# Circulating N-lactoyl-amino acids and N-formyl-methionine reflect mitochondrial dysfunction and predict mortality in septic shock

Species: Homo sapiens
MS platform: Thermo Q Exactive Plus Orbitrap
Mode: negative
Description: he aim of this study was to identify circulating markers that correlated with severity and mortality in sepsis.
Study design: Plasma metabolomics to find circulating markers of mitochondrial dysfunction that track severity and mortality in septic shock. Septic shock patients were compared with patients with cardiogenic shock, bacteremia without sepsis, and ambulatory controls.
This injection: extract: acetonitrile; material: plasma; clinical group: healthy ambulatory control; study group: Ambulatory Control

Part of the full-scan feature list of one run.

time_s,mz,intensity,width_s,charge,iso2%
899,172.952,3.7e4,14,-,-
899,270.935,3.4e4,41,-,-
899,440.886,3.0e4,46,-,-
899,295.086,2.9e4,47,-,-
899,310.141,2.9e4,56,-,-
899,129.031,2.7e4,477,-,-
899,168.067,2.7e4,57,-,-
899,278.998,2.6e4,57,-,-
901,275.936,5.6e4,40,-,-
902,440.871,2.7e4,40,-,-
903,138.020,4.1e4,103,-,-
905,259.921,7.1e4,42,-,-
905,277.932,4.0e4,38,-,-
905,137.996,3.3e4,45,-,-
905,118.970,2.9e4,65,-,-
906,91.030,2.8e5,26,-,-
906,257.925,1.2e5,42,-,-
906,301.968,2.7e4,40,-,-
907,276.932,2.1e5,43,-,-
907,180.952,4.2e4,51,-,-
907,341.924,3.0e4,45,-,-
907,304.994,2.8e4,40,-,-
907,221.995,2.5e4,38,-,-
909,176.984,8.9e4,55,-,-
909,260.918,4.8e4,41,-,-
909,299.972,3.8e4,42,-,-
909,356.899,3.2e4,43,-,-
909,126.056,2.5e4,75,-,-
910,235.954,1.9e5,108,-,-
910,182.989,8.3e4,55,-,-
910,197.958,3.1e4,40,-,-
910,143.992,2.3e4,71,-,-
911,198.955,1.2e5,42,-,-
911,239.060,6.6e4,32,-,-
911,148.041,4.7e4,91,-,-
911,164.978,4.3e4,54,-,-
911,213.079,2.7e4,74,-,-
913,74.025,6.5e4,9,-,-
914,380.906,3.4e4,38,-,-
914,358.881,2.9e4,37,-,-
915,72.009,1.3e5,86,1,-
915,222.991,8.8e4,38,-,-
915,130.931,2.9e4,33,-,-
917,102.038,6.8e4,76,-,-
917,339.928,5.3e4,42,-,-
917,80.917,4.2e4,65,-,-
917,325.185,3.2e4,37,-,-
917,139.051,3.2e4,42,-,-
917,312.909,2.7e4,16,-,-
918,114.936,7.5e4,40,-,-
918,78.919,4.1e4,43,-,-
918,313.079,3.3e4,32,-,-
918,160.912,3.2e4,47,-,-
918,188.966,3.2e4,37,-,-
918,311.169,2.9e4,38,-,-
918,121.014,2.8e4,46,-,-
918,98.045,2.4e4,46,-,-
919,102.010,4.0e4,18,-,-
919,116.934,3.8e4,19,-,-
919,242.986,3.1e4,64,-,-
919,241.002,2.3e4,43,-,-
921,100.986,2.5e5,66,-,-
921,95.981,1.1e5,33,-,-
921,134.973,1.0e5,22,-,-
921,96.978,7.6e4,38,-,-
921,265.075,5.4e4,53,-,-
921,256.237,4.9e4,24,-,-
921,98.949,4.8e4,37,-,-
921,139.976,4.7e4,29,-,-
921,120.020,3.9e4,49,-,-
921,82.954,3.8e4,33,-,-
921,158.912,3.2e4,86,-,-
921,138.911,2.8e4,49,-,-
922,212.075,2.3e5,72,-,-
922,116.960,7.3e4,29,-,-
922,165.041,6.1e4,32,-,-
922,298.914,5.5e4,21,-,-
922,233.155,3.6e4,36,-,-
922,188.940,3.5e4,21,-,-
922,160.950,3.0e4,28,-,-
922,156.955,2.9e4,24,-,-
923,95.025,3.7e5,36,-,-
923,283.265,1.7e5,24,1,-
923,84.009,1.3e5,16,-,-
923,143.108,1.3e5,32,1,-
923,104.026,9.1e4,18,-,-
923,116.973,8.1e4,51,-,-
923,124.002,6.0e4,47,-,-
923,77.015,5.9e4,25,-,-
923,204.913,5.5e4,22,-,-
923,194.940,4.9e4,43,-,-
923,171.139,4.8e4,53,-,-
923,144.976,4.3e4,54,-,-
923,134.895,4.3e4,49,-,-
923,119.947,4.3e4,14,-,-
923,227.202,3.5e4,28,-,-
923,79.030,3.3e4,22,-,-
923,316.880,2.8e4,24,-,-
923,241.120,2.7e4,51,-,-
923,215.033,2.6e4,20,-,-
925,97.041,4.4e5,49,-,-
925,91.030,4.0e5,19,-,-
925,76.970,3.7e5,47,-,-
925,98.025,3.0e5,79,-,-
925,126.905,2.9e5,22,-,-
925,93.010,2.7e5,34,-,-
925,312.823,2.6e5,26,-,-
925,96.009,1.8e5,67,-,-
925,86.025,1.6e5,50,-,-
925,87.045,1.5e5,75,-,-
925,112.986,1.3e5,42,-,-
925,126.017,1.1e5,75,-,-
925,191.108,1.0e5,20,1,-
925,159.010,9.8e4,21,-,-
925,146.025,7.7e4,80,-,-
925,135.971,7.5e4,34,-,-
925,281.249,7.1e4,22,1,-
925,101.981,5.3e4,21,-,-
925,74.962,5.1e4,19,-,-
925,120.017,4.4e4,32,-,-
925,123.057,4.3e4,64,-,-
925,146.966,4.1e4,16,-,-
925,330.919,4.0e4,21,-,-
925,110.000,3.3e4,22,-,-
925,416.023,3.3e4,30,-,-
925,220.887,3.1e4,40,-,-
925,77.970,2.4e4,46,-,-
928,82.041,1.9e5,4,-,-
928,94.005,8.3e4,22,-,-
928,136.052,7.6e4,5,-,-
928,84.029,6.0e4,50,-,-
928,140.047,5.5e4,5,-,-
928,295.808,5.3e4,18,-,-
